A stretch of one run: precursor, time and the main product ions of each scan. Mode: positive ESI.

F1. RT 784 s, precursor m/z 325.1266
105.0308   47
125.0980   22
131.9582   32
138.9621   24
175.1183   14
189.0004   17
194.9669   33
202.9058   100
256.8524   16
258.0670   19

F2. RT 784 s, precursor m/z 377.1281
122.0566   95
158.0684   39
166.1068   33
228.0941   32
269.0939   37
283.1259   38
284.1252   59
285.1254   63
292.8363   29
312.1588   100

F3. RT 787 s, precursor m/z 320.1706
100.0515   43
113.0637   12
114.8740   37
125.0594   7
134.8619   17
152.9040   13
159.9277   5
185.0388   7
202.9041   100
212.8561   10

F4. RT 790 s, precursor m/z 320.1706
100.0512   13
101.0455   25
112.9570   19
125.0600   12
136.0517   14
138.9531   15
199.1341   9
202.8992   100
220.9145   12
241.1464   9

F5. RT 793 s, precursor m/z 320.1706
100.0463   48
125.0597   47
133.0928   17
166.9438   31
182.8781   34
198.9282   22
201.1515   11
202.9042   100
220.9100   36
256.8356   27

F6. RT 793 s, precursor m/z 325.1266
110.8997   47
144.9139   30
165.0132   15
178.8982   33
202.9095   100
203.9913   23
209.9453   49
214.8668   28
236.0901   51
246.8710   17

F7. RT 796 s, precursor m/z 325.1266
103.0056   23
105.0693   42
123.0788   39
125.0495   40
156.8866   20
193.1073   26
202.9082   100
214.8629   13
216.8642   30
233.0729   17

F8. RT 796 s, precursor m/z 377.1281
136.0579   40
137.0927   28
187.0819   43
220.9183   42
232.8724   46
242.1083   36
255.1247   31
257.0852   36
284.1255   100
312.1624   35

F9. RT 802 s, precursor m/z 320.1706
100.0484   99
125.0589   38
149.1091   12
158.8648   68
159.8956   31
180.8915   37
184.8988   100
202.9143   34
216.9112   30
298.1568   35

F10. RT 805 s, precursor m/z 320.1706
100.0450   100
103.0005   14
111.8549   14
114.8807   16
132.0421   22
188.9129   17
198.8811   26
202.9062   26
215.8644   25
220.9131   30

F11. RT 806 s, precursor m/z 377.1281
159.0530   45
194.1363   24
215.8667   19
222.0813   25
227.0371   19
242.9632   42
255.1159   28
262.8858   21
284.1226   100
312.1576   68

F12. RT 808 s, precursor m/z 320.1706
100.0498   100
118.9113   10
123.0762   36
125.0617   43
128.0651   18
157.0961   12
163.9717   11
202.9040   38
215.8604   12
244.8670   11

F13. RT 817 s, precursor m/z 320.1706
100.0439   48
125.0596   100
134.9111   42
140.9572   31
165.9138   39
169.9017   22
180.8875   21
202.9047   49
220.9162   20
242.9594   31

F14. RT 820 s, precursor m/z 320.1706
100.0471   100
105.9288   9
123.0809   9
133.1572   9
140.9475   32
147.9036   11
184.9050   21
200.9264   40
202.9135   60
214.8539   14

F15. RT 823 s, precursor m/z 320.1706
107.0889   28
112.0770   100
116.9378   37
120.9508   39
136.9736   33
140.9537   35
184.8997   29
186.1866   24
196.8721   25
298.7770   20

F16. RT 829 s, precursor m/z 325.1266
126.9020   29
128.9100   25
130.9855   21
136.9202   27
150.9247   18
176.0421   24
202.9056   17
205.0350   21
220.9197   100
246.8728   17

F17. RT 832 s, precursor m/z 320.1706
100.0463   100
101.0486   19
105.0699   12
114.9802   34
146.9301   20
156.8683   32
198.9218   70
212.8763   20
220.9064   12
220.9366   8

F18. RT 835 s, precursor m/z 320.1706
100.0496   100
101.0594   29
114.0613   36
136.0766   39
170.9290   20
176.9066   27
180.9254   31
202.9072   23
216.8575   16
281.0963   22

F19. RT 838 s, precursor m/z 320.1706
100.0462   100
100.9253   26
125.0594   31
138.9113   31
140.9511   48
144.0891   27
152.9002   33
178.8873   62
202.9034   77
220.9157   46

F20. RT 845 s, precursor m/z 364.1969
100.0474   100
108.0427   19
136.0592   26
143.0806   15
169.0035   17
196.8613   19
215.8526   23
220.9237   46
234.8856   14
276.8454   21

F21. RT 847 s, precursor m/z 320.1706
100.0480   100
101.0463   35
125.0526   12
127.0391   23
171.0749   7
171.0977   7
181.8132   9
202.9075   42
205.1243   27
274.8336   16

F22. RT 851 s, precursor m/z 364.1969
100.0465   35
116.9686   48
128.8709   26
132.0513   23
152.8934   20
195.0606   25
197.0650   22
198.9045   22
232.8746   100
284.0202   34

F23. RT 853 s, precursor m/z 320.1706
102.9435   44
118.0833   24
129.9559   23
141.9091   32
144.9391   41
159.8939   46
188.9200   11
196.9370   12
202.9141   100
206.1635   17

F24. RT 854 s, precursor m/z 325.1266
120.8620   9
137.8824   26
139.0024   21
144.9313   27
160.9519   11
202.9078   100
211.9127   14
220.9262   15
232.9056   7
291.8247   19

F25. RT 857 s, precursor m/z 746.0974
108.0447   36
136.0675   34
150.0586   37
258.0551   14
302.0406   100
303.0325   22
320.0520   22
322.0527   11
411.0254   27
594.0090   14

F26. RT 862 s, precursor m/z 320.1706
100.0463   100
101.0481   22
119.0449   45
120.9892   15
137.0576   30
188.9156   28
196.8397   17
202.9077   43
213.8573   16
231.8954   28

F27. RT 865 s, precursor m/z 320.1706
100.0486   96
101.0437   27
103.0090   27
110.9784   29
152.9053   22
168.9005   23
169.0895   21
198.9294   31
202.9113   100
211.0683   44

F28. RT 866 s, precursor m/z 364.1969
100.0450   38
132.9598   30
136.0625   100
136.8505   7
157.1070   22
175.9867   26
176.8790   62
213.8750   8
232.8922   11
256.8347   10

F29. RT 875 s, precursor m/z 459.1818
123.0855   60
172.9631   23
254.9975   23
270.1208   19
283.1117   30
286.0851   18
297.1313   24
312.1539   100
313.1678   17
348.0906   20

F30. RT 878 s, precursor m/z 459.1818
156.8931   19
237.1074   13
255.1043   19
284.1268   100
291.8062   15
312.1584   79
324.8933   17
331.0853   39
349.1104   21
377.1376   12

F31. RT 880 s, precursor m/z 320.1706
100.0486   100
123.0820   35
130.8981   15
137.1344   17
150.0600   15
175.8398   13
176.8845   32
186.9094   19
202.9082   23
203.1161   34

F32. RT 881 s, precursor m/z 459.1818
110.0697   21
150.0827   10
238.0585   10
284.1251   66
285.1283   11
312.1588   100
313.1543   31
331.0892   24
332.0854   9
382.7236   12

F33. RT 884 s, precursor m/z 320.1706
100.0438   92
110.9746   24
120.9549   24
131.0861   34
144.9124   19
184.8999   41
200.9117   29
202.9045   100
220.0794   35
259.2459   15

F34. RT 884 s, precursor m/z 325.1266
131.0280   28
136.0547   18
147.8942   100
147.9753   7
148.0394   8
173.8941   10
179.7810   10
200.9205   17
207.9811   40
208.0698   8

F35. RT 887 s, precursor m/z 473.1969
166.1009   48
227.0900   37
249.0973   35
255.0831   33
255.1271   42
308.1110   49
312.1572   100
331.0902   55
349.0946   46
377.1193   43

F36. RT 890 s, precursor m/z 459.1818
133.0906   29
185.0805   28
283.1083   16
284.1295   46
312.1590   100
313.1575   32
314.2973   21
331.0916   21
332.0893   16
377.1114   28

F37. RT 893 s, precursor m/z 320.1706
100.0474   100
105.0311   36
128.8758   26
134.0351   12
182.9096   20
202.9051   48
211.8688   11
220.0900   11
220.9181   30
231.9245   18

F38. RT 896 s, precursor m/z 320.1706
100.0482   100
109.0609   37
131.0860   34
132.8711   23
140.9547   8
164.9020   29
177.0653   14
202.9035   60
205.0946   10
217.8789   20

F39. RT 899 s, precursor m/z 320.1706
100.0482   100
101.0480   36
109.0646   26
123.1271   15
126.0667   17
127.8620   12
133.0723   33
134.8960   81
138.8660   17
237.0122   39

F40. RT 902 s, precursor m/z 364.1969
127.8675   43
136.0589   100
160.0724   24
160.9690   17
200.8591   20
200.9086   13
215.8549   18
226.8234   11
232.8706   21
260.9303   14

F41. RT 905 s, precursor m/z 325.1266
118.9273   11
134.9534   21
178.9508   25
184.8969   24
192.8822   25
202.8995   100
204.9007   17
212.8665   31
216.9199   12
218.9421   16

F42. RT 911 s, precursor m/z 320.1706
100.0478   100
105.0713   23
109.0678   18
113.0655   44
121.0971   32
125.0609   25
140.9477   37
158.9631   15
183.9137   23
202.9041   21

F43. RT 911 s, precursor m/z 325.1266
103.9739   19
121.0507   41
132.9520   34
150.9518   20
174.9475   23
174.9751   12
184.8910   100
202.8987   37
220.9159   20
291.1799   20

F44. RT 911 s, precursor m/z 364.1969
124.0645   40
136.0655   21
168.9576   40
177.0510   72
178.9860   51
198.9314   100
206.8182   61
230.8674   42
259.3026   21
277.0866   83

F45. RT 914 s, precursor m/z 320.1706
100.0471   100
101.0594   50
109.0645   15
136.9254   45
149.0745   78
152.1007   19
180.9716   21
196.8719   39
202.9046   21
274.8291   37

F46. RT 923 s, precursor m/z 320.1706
100.0474   100
109.0991   28
116.9258   47
123.0519   42
125.0570   83
135.0405   59
202.9173   37
204.9798   39
220.9211   24
244.8808   23

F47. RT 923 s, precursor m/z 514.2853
117.0526   24
134.0405   15
140.0653   100
271.1114   27
282.0993   13
330.8030   34
385.4482   9
388.2325   7
434.7641   5
477.4315   5

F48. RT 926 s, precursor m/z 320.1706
100.0505   100
101.0500   38
107.0290   17
130.9252   33
144.9124   29
158.9629   9
186.9088   16
188.9124   17
202.9122   9
214.0930   10

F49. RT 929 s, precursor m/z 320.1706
100.0484   100
123.0813   14
133.0185   15
141.9619   24
150.9076   12
196.9671   13
198.9255   21
202.9028   37
207.9984   12
240.8436   23

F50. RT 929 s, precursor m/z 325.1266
101.0156   100
120.9516   96
137.0605   20
140.9492   18
145.0757   54
194.8852   12
202.9059   50
232.8664   29
247.0896   9
264.8788   72

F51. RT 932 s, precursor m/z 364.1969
109.0590   30
124.9990   36
136.0605   100
182.9313   31
200.1003   36
215.1073   23
232.8687   23
244.8733   42
260.8548   44
300.8659   36

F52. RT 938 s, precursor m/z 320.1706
100.0469   100
101.0435   32
101.0758   9
125.0601   46
125.1012   11
147.1140   36
155.0223   11
172.8741   11
202.9059   32
232.8634   11

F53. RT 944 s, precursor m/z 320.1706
100.0471   100
110.0563   73
125.0543   26
145.0128   34
160.9909   23
177.0507   13
182.8968   47
186.0949   74
186.1605   13
202.9097   87

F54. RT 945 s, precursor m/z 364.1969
100.0423   100
107.0822   33
136.0593   82
149.0524   17
171.1162   15
172.8645   25
244.8642   37
244.9094   17
276.8389   46
286.7812   12

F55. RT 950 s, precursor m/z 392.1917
100.0489   36
137.0681   38
142.0673   14
162.0211   35
189.0518   16
214.8558   100
223.0523   30
239.0761   27
282.8746   16
286.7912   23

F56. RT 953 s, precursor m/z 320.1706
125.0598   100
132.9601   12
136.9311   11
142.9062   25
142.9509   12
172.8581   46
188.9034   13
201.9377   32
202.9062   53
280.8038   13

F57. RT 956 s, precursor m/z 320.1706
100.0446   100
121.0781   16
134.0604   23
134.8947   24
152.9204   87
184.9016   15
198.9311   14
216.9240   16
220.9120   30
256.8317   22

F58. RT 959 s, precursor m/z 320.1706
100.0478   74
120.9496   20
122.9391   16
122.9564   11
134.9723   18
152.9055   50
181.0400   11
185.1931   12
188.9059   35
202.9064   100

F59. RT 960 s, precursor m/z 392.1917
100.0481   100
105.0275   10
125.9073   14
136.0602   29
164.8716   19
220.8911   10
249.8595   11
274.8417   56
300.7786   33
350.7849   13

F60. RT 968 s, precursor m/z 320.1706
100.0495   100
109.0893   71
144.9148   71
156.9515   57
186.9065   57
188.8978   56
202.9076   45
236.1051   19
256.8278   28
272.7248   29

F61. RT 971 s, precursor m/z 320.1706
100.0447   100
100.0738   15
120.9585   19
140.9518   36
182.9183   23
184.8929   34
198.9783   23
202.9113   17
235.1838   14
278.2104   27

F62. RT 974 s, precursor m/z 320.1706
100.0492   81
101.0462   10
125.0634   100
127.0129   15
142.9585   41
151.1109   19
155.0880   15
159.8710   43
181.0693   14
202.9102   17

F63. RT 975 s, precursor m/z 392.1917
100.0493   100
106.0269   64
113.9650   27
131.0674   33
136.0576   51
202.8965   22
232.8593   11
234.0941   15
259.8894   22
274.8370   37

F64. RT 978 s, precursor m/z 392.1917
100.0453   100
108.0453   65
119.0546   18
136.0610   84
136.9288   50
150.0629   25
153.9664   38
189.1591   22
252.8054   85
261.1297   19

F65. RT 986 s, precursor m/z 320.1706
100.0468   100
100.9209   30
125.0602   61
144.9117   18
163.8851   31
191.1142   61
197.9489   45
202.9167   31
216.9019   18
258.8746   54

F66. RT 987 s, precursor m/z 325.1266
108.9651   35
116.0436   100
122.0670   42
126.8832   20
163.0344   31
178.8922   21
212.8692   22
216.9155   23
222.9138   30
241.0948   17

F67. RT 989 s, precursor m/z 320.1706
100.0541   44
114.8755   68
114.9110   10
137.8969   14
137.9369   8
170.9253   30
193.1266   13
202.9073   100
203.0224   8
276.8237   21

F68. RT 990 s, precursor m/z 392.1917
100.0430   100
119.0806   12
120.0438   13
136.0626   36
139.0158   11
192.0926   35
207.1104   13
207.1952   9
274.8342   28
340.8302   10

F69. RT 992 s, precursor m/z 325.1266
112.9734   11
131.0851   24
138.9788   14
148.9324   12
186.9049   11
192.9000   33
202.9027   13
214.8631   100
220.9124   25
228.8390   17

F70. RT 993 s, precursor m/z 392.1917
100.0457   100
107.0798   42
111.0415   19
145.0925   31
197.0767   38
206.8942   35
208.9961   34
244.8806   20
263.8934   27
276.8278   32

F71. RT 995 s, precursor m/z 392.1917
100.0448   100
108.0524   16
119.9021   29
136.0578   77
136.9296   45
146.8599   36
157.9719   22
164.8750   21
224.0677   17
231.8430   14

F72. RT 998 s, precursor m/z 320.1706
100.0472   100
100.1250   6
109.0335   7
125.0563   26
144.9590   21
156.8837   17
156.9607   8
198.9245   7
200.9224   11
246.8759   10

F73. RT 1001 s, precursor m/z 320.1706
100.0487   100
115.0076   36
125.0689   12
134.9160   21
162.9000   30
202.8969   32
202.9265   19
204.9128   25
251.0941   34
267.1299   31

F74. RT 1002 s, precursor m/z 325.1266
109.0435   100
128.0662   14
138.9703   8
142.0663   6
174.9792   6
204.8959   13
227.0808   19
233.0772   8
236.0840   10
246.0584   6

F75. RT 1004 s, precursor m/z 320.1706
100.0482   100
109.9669   17
110.0601   28
125.0538   16
131.8615   15
174.8710   47
175.0977   16
185.0647   24
188.9060   20
207.0681   23

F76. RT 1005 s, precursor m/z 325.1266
109.0469   100
116.0486   12
124.9554   12
152.9026   14
160.0673   17
220.0649   12
221.0677   10
234.0747   14
246.0723   18
247.0803   25

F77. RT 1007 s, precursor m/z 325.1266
105.0676   28
109.0452   100
116.0507   28
136.0581   25
142.0744   20
157.0653   20
169.8698   16
234.0660   26
240.0748   34
247.0748   19

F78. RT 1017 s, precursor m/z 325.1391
109.0437   100
111.0793   8
116.0491   8
157.0843   9
202.9066   9
215.0891   18
221.0584   22
234.0696   19
247.0803   19
261.0892   8

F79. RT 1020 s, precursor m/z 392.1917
100.0428   100
115.0481   20
136.1217   16
150.0563   10
178.1241   26
216.9002   9
256.8233   18
265.8717   9
278.8530   11
294.7947   14

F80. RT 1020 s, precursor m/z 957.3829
483.1767   100
484.1774   29
485.1779   8
497.1906   76
498.1992   24
499.1869   9

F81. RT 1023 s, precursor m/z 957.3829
483.1770   100
484.1808   29
485.1753   9
497.1942   80
498.1978   25
499.1738   5

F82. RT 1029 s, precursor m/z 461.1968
254.0814   7
255.1222   13
282.1101   5
283.1192   100
284.1237   27
285.1309   7
299.1145   15
311.1514   16
312.1564   16
313.1611   5

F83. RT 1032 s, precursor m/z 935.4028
100.0995   5
461.1964   65
462.1963   18
463.1964   5
475.2120   100
476.2140   31
477.2115   8

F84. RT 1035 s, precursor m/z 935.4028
461.1968   62
462.1992   20
463.1955   6
475.2123   100
476.2143   27
477.2153   9

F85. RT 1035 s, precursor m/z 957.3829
483.1780   100
484.1785   34
485.1765   6
497.1910   76
498.1971   20
499.1965   6

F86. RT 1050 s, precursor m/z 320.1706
100.0461   100
115.8569   16
125.0645   7
132.9002   6
140.9519   19
178.9751   21
184.8947   53
202.9091   14
218.0210   15
229.0540   27

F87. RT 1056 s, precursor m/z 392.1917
100.0461   100
102.0497   26
136.0571   22
160.9108   9
181.0882   17
217.0795   35
232.8678   25
276.8261   8
307.2328   15
314.2392   12

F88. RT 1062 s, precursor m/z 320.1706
100.0454   100
100.9200   23
101.0534   37
102.9436   29
125.0594   30
133.0630   22
142.9460   13
144.9093   10
198.9317   47
209.0089   13

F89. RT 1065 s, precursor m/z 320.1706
100.0456   100
115.9232   25
118.9232   31
120.9678   33
144.9142   38
151.9547   35
157.9480   44
172.1496   28
202.9042   52
292.1653   25

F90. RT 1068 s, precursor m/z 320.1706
100.0490   69
125.0585   68
127.0694   23
159.9021   40
202.9142   100
214.8534   46
215.8718   11
231.8774   13
264.1141   8
306.8268   34

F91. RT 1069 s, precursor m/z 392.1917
100.0425   100
136.0615   98
145.0981   35
155.9486   23
220.9112   20
226.9828   39
229.8638   24
274.8408   22
286.8409   27
292.8537   22

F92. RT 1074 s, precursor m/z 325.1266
103.0531   20
128.9415   30
128.9711   13
132.9648   23
160.8941   44
167.9493   24
177.0660   24
182.9239   40
202.9029   100
220.9050   47

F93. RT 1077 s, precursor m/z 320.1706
100.0443   100
101.0496   18
110.0945   12
144.9195   59
171.0672   24
175.0779   14
182.9091   13
186.9143   14
198.0111   18
264.7629   16

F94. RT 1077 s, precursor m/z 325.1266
110.9242   100
111.0482   9
165.8704   23
182.0895   23
202.9085   24
209.8696   8
214.8549   11
215.0016   9
227.8628   28
235.0687   23

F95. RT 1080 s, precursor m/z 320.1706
100.0454   100
113.1134   11
139.0034   21
150.9631   21
150.9914   8
158.0515   11
180.9160   11
202.9035   51
220.9162   28
256.8781   18

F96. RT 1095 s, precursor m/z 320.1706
100.0196   15
100.0462   85
108.0404   35
117.8972   17
123.8934   14
126.0631   24
140.9618   32
144.9185   42
202.9038   100
220.9108   12

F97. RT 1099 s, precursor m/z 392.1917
100.0492   100
105.0603   39
108.0408   11
121.1012   22
134.9000   13
136.0538   41
142.0767   15
150.0274   21
258.0508   15
300.8855   12

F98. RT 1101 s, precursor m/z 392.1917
100.0475   100
111.0426   35
120.9512   91
129.0479   40
136.0578   77
153.8984   50
185.0720   63
216.8955   43
282.8767   39
303.8005   56

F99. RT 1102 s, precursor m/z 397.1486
150.0424   57
183.0613   9
183.0936   10
205.1101   38
207.0358   14
232.8722   100
241.9610   25
246.8734   26
264.8779   68
279.2933   8

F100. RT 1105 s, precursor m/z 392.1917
100.0479   100
119.0859   18
150.0581   11
153.8651   18
229.9641   22
240.0945   16
240.8377   8
246.8887   11
274.8381   15
278.0902   14

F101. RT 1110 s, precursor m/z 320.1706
100.0448   100
125.0572   45
152.9089   32
160.9157   24
186.9082   41
195.1097   34
202.9107   45
205.9836   15
222.1036   24
277.1461   36

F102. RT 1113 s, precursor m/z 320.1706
100.0463   100
125.0660   15
158.9231   15
159.8967   18
160.9877   15
168.8936   64
189.0197   23
199.0452   19
202.9015   30
218.0230   16

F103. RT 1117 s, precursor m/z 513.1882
123.0523   23
140.0656   9
304.0983   12
319.1133   53
320.1164   10
333.1312   14
334.1423   100
335.1420   60
392.1803   17
498.1475   8

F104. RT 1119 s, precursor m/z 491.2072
100.0943   18
283.1186   42
284.1223   17
297.1345   8
311.1510   38
312.1582   100
313.1599   22
377.1262   21
404.1391   47
405.1411   11

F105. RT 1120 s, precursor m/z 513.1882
239.0909   15
319.1112   34
333.1272   10
334.1407   100
335.1446   84
336.1477   16
348.1579   20
362.1651   9
392.1707   25
393.1691   9

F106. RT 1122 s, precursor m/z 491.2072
100.0952   20
283.1209   44
284.1231   18
297.1348   10
311.1506   44
312.1573   100
313.1599   22
377.1257   17
404.1378   51
405.1415   15

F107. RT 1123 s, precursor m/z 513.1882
123.0515   15
319.1159   44
320.1105   13
334.1405   100
335.1422   41
349.1564   7
353.0677   6
388.1766   6
392.1658   9
498.1582   14

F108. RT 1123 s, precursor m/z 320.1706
100.0431   100
108.0441   20
119.0427   12
120.9531   31
125.0603   28
186.0418   46
200.9055   35
202.8994   46
220.9151   16
262.8732   16

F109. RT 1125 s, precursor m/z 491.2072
100.0941   25
283.1186   48
284.1237   18
311.1496   43
312.1569   100
313.1602   26
326.1703   9
377.1255   20
404.1370   54
405.1426   16

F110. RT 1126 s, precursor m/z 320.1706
100.0454   100
121.0676   17
122.9547   24
124.8756   9
125.0595   54
128.8680   27
178.9509   15
202.9131   30
226.8562   10
256.8252   13

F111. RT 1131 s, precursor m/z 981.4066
404.1393   4
491.2064   100
492.2095   31
493.2080   10

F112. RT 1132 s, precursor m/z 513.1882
123.0566   10
283.1164   9
319.1181   30
320.1176   18
333.1374   8
334.1384   100
335.1387   47
383.1134   7
392.1693   20
417.1991   12

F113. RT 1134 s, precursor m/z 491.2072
100.0957   20
283.1204   57
284.1264   19
297.1340   10
311.1503   34
312.1572   100
313.1627   29
377.1258   20
404.1365   57
405.1391   15

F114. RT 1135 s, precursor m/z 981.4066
491.2076   100
492.2037   37
493.2052   12

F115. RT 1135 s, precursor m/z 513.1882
107.0528   20
108.0641   19
319.1241   67
333.1204   16
334.1363   84
335.1443   100
350.1524   17
393.1552   12
426.1330   12
498.1516   14

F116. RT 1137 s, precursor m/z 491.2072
100.0959   18
283.1177   42
284.1266   14
311.1483   44
312.1562   100
313.1639   16
326.1714   12
377.1267   16
404.1423   44
405.1391   14

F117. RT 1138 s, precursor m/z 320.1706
100.0454   100
140.9080   20
156.8899   19
183.1075   34
196.1140   21
202.9125   47
256.8177   27
256.8717   6
257.2207   5
299.0378   7

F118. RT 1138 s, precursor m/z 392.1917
100.0479   100
101.0566   12
122.0600   43
124.9580   36
147.0927   14
153.0479   57
179.0829   85
195.0750   18
232.0790   21
262.8735   21

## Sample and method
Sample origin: Homo sapiens
MS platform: 6530 QTOF
Material: liver microsomes
Time: 4 hours
Study: sildenafil 5 species in vitro 4 hours data.
Tags: sildeanfil, meatoblism, 5 speicis
